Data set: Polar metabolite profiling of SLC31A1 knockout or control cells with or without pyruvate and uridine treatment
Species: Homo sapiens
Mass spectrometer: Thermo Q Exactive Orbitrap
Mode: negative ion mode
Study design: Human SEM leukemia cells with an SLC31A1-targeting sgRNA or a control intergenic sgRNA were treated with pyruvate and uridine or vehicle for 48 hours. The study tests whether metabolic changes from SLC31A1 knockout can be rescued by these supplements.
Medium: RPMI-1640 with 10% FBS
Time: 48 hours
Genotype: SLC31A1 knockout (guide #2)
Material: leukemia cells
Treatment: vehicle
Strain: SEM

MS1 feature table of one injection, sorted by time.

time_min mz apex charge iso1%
2.07 137.024 7.6e4 - -
2.09 346.051 1.6e6 - -
2.09 242.176 1.2e6 - -
2.09 302.061 7.6e5 - -
2.09 279.045 5.0e5 - -
2.09 457.054 3.9e5 1 27
2.09 289.102 3.0e5 - -
2.09 197.996 2.5e5 - -
2.09 272.063 2.3e5 1 15
2.09 743.546 1.7e5 - -
2.09 378.024 1.7e5 - -
2.09 193.052 1.3e5 - -
2.09 151.010 1.0e5 - -
2.09 413.064 9.1e4 1 43
2.09 177.092 8.9e4 - -
2.09 131.035 7.8e4 - -
2.12 295.898 1.8e5 - -
2.12 226.181 1.4e5 - -
2.12 114.020 8.3e4 - -
2.14 268.073 3.5e5 - -
2.14 347.054 2.8e5 - -
2.14 448.307 2.0e5 1 25
2.14 243.180 1.8e5 - -
2.14 230.986 1.3e5 - -
2.14 272.050 1.0e5 - -
2.14 322.073 7.8e4 - -
2.17 303.064 1.2e5 - -
2.17 199.994 8.5e4 - -
2.17 850.615 8.4e4 - -
2.17 366.064 7.8e4 - -
2.17 318.985 7.5e4 - -
2.19 438.992 9.0e4 - -
2.19 561.970 8.0e4 - -
2.19 129.092 9.4e5 1 10
2.19 178.984 3.5e5 - -
2.19 171.103 2.6e5 - -
2.19 182.038 1.6e5 - -
2.19 123.010 1.6e5 - -
2.19 423.020 1.5e5 - -
2.19 112.988 1.4e5 - -
2.19 570.041 1.2e5 - -
2.19 144.111 1.1e5 - -
2.19 116.035 1.1e5 - -
2.19 154.985 9.9e4 - -
2.19 482.756 9.5e4 2 45
2.19 297.895 8.7e4 - -
2.19 101.061 8.6e4 - -
2.19 154.004 8.4e4 - -
2.19 527.033 7.7e4 - -
2.21 449.048 8.3e4 - -
2.22 279.992 2.6e5 - -
2.22 153.023 1.7e5 - -
2.22 163.077 1.3e5 - -
2.22 162.993 1.2e5 - -
2.22 201.113 1.1e5 - -
2.22 668.970 1.1e5 - -
2.22 151.001 9.5e4 - -
2.23 623.983 7.9e4 - -
2.24 236.002 9.2e5 1 11
2.24 182.046 5.8e5 1 11
2.24 197.013 4.6e5 - -
2.24 207.012 3.6e5 - -
2.24 228.161 2.1e5 - -
2.24 143.980 1.8e5 - -
2.24 149.002 1.2e5 - -
2.24 213.964 1.0e5 - -
2.24 154.087 9.4e4 - -
2.24 194.007 8.9e4 - -
2.24 196.007 8.6e4 - -
2.24 244.986 8.0e4 - -
2.24 332.974 7.9e4 - -
2.24 213.186 7.9e4 - -
2.24 223.980 7.7e4 - -
2.26 503.981 6.8e5 1 27
2.27 126.996 1.3e6 1 6
2.27 277.029 7.4e5 1 15
2.27 192.013 5.9e5 - -
2.27 178.984 4.2e5 - -
2.27 206.004 2.6e5 - -
2.27 704.000 2.6e5 1 39
2.27 199.010 2.2e5 - -
2.27 148.945 1.7e5 - -
2.27 111.020 1.1e5 - -
2.27 443.039 1.1e5 - -
2.27 251.483 1.1e5 - -
2.27 806.596 1.0e5 - -
2.27 284.050 1.0e5 - -
2.27 185.112 1.0e5 - -
2.27 222.977 9.7e4 - -
2.27 142.999 8.5e4 - -
2.27 302.991 8.1e4 - -
2.27 168.984 7.7e4 - -
2.27 422.768 7.7e4 - -
2.27 225.982 7.6e4 - -
2.28 334.050 1.0e5 - -
2.28 232.024 8.3e4 - -
2.29 115.076 1.2e6 - -
2.29 141.983 4.4e5 - -
2.29 151.051 4.2e5 - -
2.29 381.012 4.0e5 - -
2.29 148.988 4.0e5 - -
2.29 515.981 3.1e5 1 25
2.29 117.046 1.9e5 - -
2.29 123.010 1.9e5 - -
2.29 176.035 1.8e5 - -
2.29 177.031 1.7e5 - -
2.29 71.890 1.6e5 - -
2.29 167.046 1.5e5 - -
2.29 173.018 1.4e5 - -
2.29 312.996 1.4e5 - -
2.29 130.017 1.3e5 - -
2.29 183.103 1.2e5 - -
2.29 112.040 1.2e5 - -
2.29 259.034 1.1e5 - -
2.29 285.995 1.0e5 - -
2.29 146.025 9.3e4 - -
2.29 147.986 8.1e4 - -
2.29 110.991 8.1e4 - -
2.29 423.968 7.7e4 - -
2.29 752.562 7.7e4 - -
2.29 421.018 7.5e4 - -
2.31 661.058 1.2e6 1 32
2.31 475.111 6.8e5 1 23
2.31 518.051 1.8e5 1 25
2.31 497.093 1.4e5 1 30
2.31 149.036 1.6e6 - -
2.31 182.987 6.6e5 - -
2.31 136.054 6.3e5 - -
2.31 107.061 5.1e5 - -
2.31 133.041 4.6e5 - -
2.31 137.024 3.0e5 - -
2.31 849.613 2.8e5 - -
2.31 157.087 1.6e5 - -
2.31 229.024 1.5e5 - -
2.31 277.083 7.6e4 - -
2.31 134.049 7.5e4 - -
2.34 381.982 1.5e6 1 16
2.34 76.970 3.3e5 - -
2.34 93.035 2.4e5 - -
2.34 202.109 1.0e5 - -
2.34 396.034 9.7e4 - -
2.34 253.047 8.8e4 - -
2.34 306.968 8.1e4 - -
2.36 150.998 1.2e5 - -
2.36 158.127 9.2e4 - -
2.36 350.985 7.7e4 - -
2.39 148.988 3.1e5 - -
2.39 383.977 1.8e5 - -
2.39 166.015 9.9e4 - -
2.39 187.098 8.2e4 - -
2.39 380.056 7.8e4 - -
2.41 172.958 2.0e5 - -
2.41 413.942 1.9e5 - -
2.41 178.927 1.6e5 - -
2.41 173.119 1.2e5 - -
2.41 605.971 1.1e5 - -
2.41 176.028 9.5e4 - -
2.41 140.035 9.0e4 - -
2.41 168.013 7.7e4 - -
2.41 185.987 7.7e4 - -
2.41 411.038 7.5e4 - -
2.44 105.019 4.6e5 - -
2.44 112.988 1.3e5 - -
2.44 163.077 8.8e4 - -
2.46 147.057 8.9e5 1 11
2.46 135.051 2.5e5 - -
2.46 122.025 2.1e5 - -
2.46 247.073 1.5e5 - -
2.46 149.044 1.4e5 - -
2.46 152.035 8.1e4 - -
2.49 121.041 1.5e6 - -
2.49 91.022 4.4e5 - -
2.49 185.082 1.0e5 - -
2.49 347.018 8.3e4 - -
2.49 348.978 8.3e4 - -
2.49 87.045 7.9e4 - -
2.51 261.937 7.4e5 - -
2.51 126.012 7.3e5 - -
2.51 178.984 4.8e5 - -
2.51 310.003 2.9e5 - -
2.51 128.009 2.3e5 - -
2.51 192.067 1.5e5 - -
2.51 89.027 1.1e5 - -
2.51 121.998 1.1e5 - -
2.51 126.905 9.7e4 - -
2.51 197.996 8.6e4 - -
2.51 222.015 8.5e4 - -
2.51 419.004 8.4e4 - -
2.54 364.061 1.4e6 1 19
2.54 148.988 4.4e5 - -
2.54 133.994 3.0e5 - -
2.54 407.002 2.7e5 1 25
2.54 119.061 1.1e5 - -
2.54 210.023 1.1e5 - -
2.54 223.980 1.0e5 - -
2.54 151.040 1.0e5 - -
2.54 384.963 9.4e4 - -
2.54 194.007 8.8e4 - -
2.54 131.071 8.6e4 - -
2.54 522.082 7.7e4 - -
2.54 140.012 7.5e4 - -
2.57 83.014 9.2e5 - -
2.57 149.994 4.0e5 - -
2.57 483.023 1.9e5 - -
2.57 114.020 9.7e4 - -
2.57 219.078 8.6e4 - -
2.57 129.031 8.2e4 - -
2.57 142.999 8.1e4 - -
2.59 148.945 1.6e5 - -
2.59 112.988 1.0e5 - -
2.59 204.051 7.8e4 - -
2.62 225.041 9.5e4 - -
2.62 147.066 9.1e4 - -
2.62 169.087 7.9e4 - -
2.64 468.953 3.0e5 1 28
2.64 180.996 2.8e5 - -
2.64 144.030 2.4e5 - -
2.64 179.003 1.6e5 - -
2.64 149.002 1.5e5 - -
2.64 399.057 1.2e5 - -
2.64 415.008 1.2e5 1 29
2.64 222.971 1.0e5 - -
2.64 183.103 8.2e4 - -
2.67 178.981 1.7e5 - -
2.67 115.040 1.7e5 - -
2.67 147.986 8.5e4 - -
2.67 121.998 8.3e4 - -
2.67 185.082 8.1e4 - -
2.69 399.943 9.3e4 - -
2.69 113.024 6.9e5 - -
2.69 533.992 4.6e5 - -
2.69 353.050 4.2e5 1 19
2.69 339.030 2.3e5 - -
2.69 123.902 1.3e5 - -
2.69 368.967 1.2e5 - -
2.69 173.119 1.0e5 - -
2.69 548.061 1.0e5 1 47
2.69 742.542 9.4e4 - -
2.69 111.020 9.4e4 - -
2.69 171.066 8.8e4 - -
2.69 297.025 8.6e4 - -
2.69 260.050 8.3e4 - -
2.69 114.020 8.2e4 - -
2.69 159.103 7.8e4 - -
2.69 199.991 7.7e4 - -
2.72 101.061 4.4e5 - -
2.72 190.054 3.4e5 - -
2.72 135.051 1.8e5 - -
2.72 102.002 1.1e5 - -
2.72 206.004 8.9e4 - -
2.72 181.062 8.5e4 - -
2.72 106.996 8.5e4 - -
2.72 163.077 7.8e4 - -
2.72 135.015 7.7e4 - -
2.74 121.029 1.0e6 - -
2.74 100.040 4.9e5 - -
2.74 84.009 2.0e5 - -
2.74 172.958 1.4e5 - -
2.77 116.035 2.0e5 - -
2.77 130.931 1.7e5 - -
2.77 563.020 1.1e5 1 35
2.77 112.987 1.1e5 - -
2.77 237.006 9.2e4 - -
2.77 140.035 8.3e4 - -
2.79 148.988 4.2e5 - -
2.79 98.025 1.7e5 - -
2.79 521.992 1.3e5 - -
2.82 122.003 8.2e5 - -
2.82 490.881 7.9e5 - -
2.82 178.984 4.6e5 - -
2.82 179.992 4.1e5 - -
2.82 179.056 2.8e5 - -
2.82 149.042 2.0e5 - -
2.82 162.993 1.7e5 - -
2.82 379.991 1.3e5 - -
2.82 209.057 1.2e5 - -
2.82 163.985 1.2e5 - -
2.82 534.995 1.1e5 - -
2.82 287.041 1.1e5 - -
2.82 178.051 9.2e4 - -
2.82 396.034 9.1e4 - -
2.84 397.947 7.0e5 - -
2.84 492.877 2.2e5 - -
2.84 224.978 6.3e5 - -
2.84 135.002 2.0e5 - -
2.84 442.932 1.7e5 - -
2.84 138.002 1.5e5 - -
2.84 224.986 1.5e5 - -
2.84 143.071 1.3e5 - -
2.84 130.017 1.2e5 - -
2.84 89.027 9.3e4 - -
2.84 132.929 9.0e4 - -
2.84 186.114 8.8e4 - -
2.84 194.007 7.9e4 - -
2.84 142.051 7.9e4 - -
2.84 73.029 7.6e4 - -
2.84 199.025 7.5e4 - -
2.87 201.982 1.1e5 - -
2.87 99.045 8.6e4 - -
2.87 173.009 8.0e4 - -
2.89 366.971 9.8e5 - -
2.89 178.999 4.1e5 - -
2.89 148.999 3.8e5 - -
2.89 256.046 2.7e5 1 5
2.89 179.003 1.5e5 - -
2.89 121.998 1.3e5 - -
2.89 111.020 1.2e5 - -
2.89 213.041 1.1e5 - -
2.89 166.015 1.0e5 - -
2.89 180.999 9.9e4 - -
2.89 129.031 9.2e4 - -
2.89 116.014 8.2e4 - -
2.89 383.056 7.8e4 - -
2.91 491.884 1.4e5 - -
2.91 223.025 8.0e4 - -
2.92 378.989 6.7e5 - -
2.92 257.030 5.2e5 - -
2.92 165.992 3.9e5 - -
2.92 133.994 3.6e5 - -
2.92 392.986 2.9e5 - -
2.92 127.004 2.6e5 - -
2.92 383.966 2.6e5 - -
2.92 118.030 2.0e5 - -
2.92 287.997 1.7e5 - -
2.92 163.052 1.5e5 - -
2.92 115.004 1.4e5 - -
2.92 112.988 1.3e5 - -
2.92 130.017 1.3e5 - -
2.92 106.996 1.2e5 - -
2.92 193.062 1.2e5 - -
2.92 480.892 1.1e5 - -
2.92 225.981 8.5e4 - -
2.94 290.979 5.1e5 - -
2.94 75.009 4.9e5 - -
2.94 178.984 4.0e5 - -
2.94 165.997 2.9e5 - -
2.94 178.929 1.7e5 - -
2.94 88.988 1.3e5 - -
2.97 124.993 1.4e6 - -
2.97 166.999 4.7e5 - -
2.97 153.987 1.3e5 - -
2.97 204.981 9.5e4 - -
2.97 128.009 8.3e4 - -
2.97 168.992 8.0e4 - -
2.99 151.998 3.3e5 - -
2.99 145.014 3.3e5 - -
2.99 186.004 3.2e5 - -
2.99 94.996 2.8e5 - -
2.99 413.962 1.3e5 - -
2.99 291.983 8.6e4 - -
2.99 241.217 8.3e4 - -
2.99 337.980 8.0e4 - -
3.02 167.994 1.3e6 1 10
3.02 382.973 5.0e5 - -
3.02 276.981 2.0e5 - -
3.02 173.018 1.3e5 - -
3.02 117.056 1.1e5 - -
3.02 878.866 1.0e5 - -
3.02 258.977 1.0e5 - -
3.02 230.995 9.9e4 - -
3.02 123.011 9.3e4 - -
3.04 672.911 8.3e4 - -
3.04 124.991 1.2e6 - -
3.04 886.860 3.5e5 - -
3.04 216.933 3.1e5 - -
3.04 448.919 2.9e5 - -
3.04 106.996 2.6e5 - -
3.04 430.940 2.3e5 - -
3.04 413.030 1.4e5 - -
3.04 221.022 1.3e5 - -
3.04 404.930 1.1e5 - -
3.04 96.999 9.2e4 - -
3.07 152.971 1.4e6 - -
3.07 89.024 1.3e6 - -
3.07 117.019 9.9e5 - -
3.07 148.988 3.4e5 - -
3.07 184.952 2.8e5 - -
3.07 126.020 1.7e5 - -
3.07 367.981 1.6e5 - -
3.07 144.959 1.6e5 - -
3.07 131.035 1.3e5 - -
3.09 426.891 5.3e5 - -
3.09 383.974 1.7e5 - -
3.09 341.957 1.5e5 - -
3.09 428.874 1.0e5 - -
3.09 135.030 1.3e6 - -
3.09 161.009 7.0e5 - -
3.09 153.989 3.5e5 - -
3.09 230.962 2.0e5 - -
3.09 215.056 1.8e5 - -
3.09 427.167 1.7e5 - -
3.09 108.994 1.2e5 - -
3.09 325.020 1.1e5 - -
3.09 246.989 9.1e4 - -
3.09 262.962 8.0e4 - -
3.11 426.998 6.0e5 - -
3.11 552.935 1.6e5 1 40
3.12 151.963 9.0e5 - -
3.12 179.000 4.6e5 - -
3.12 184.968 2.4e5 - -
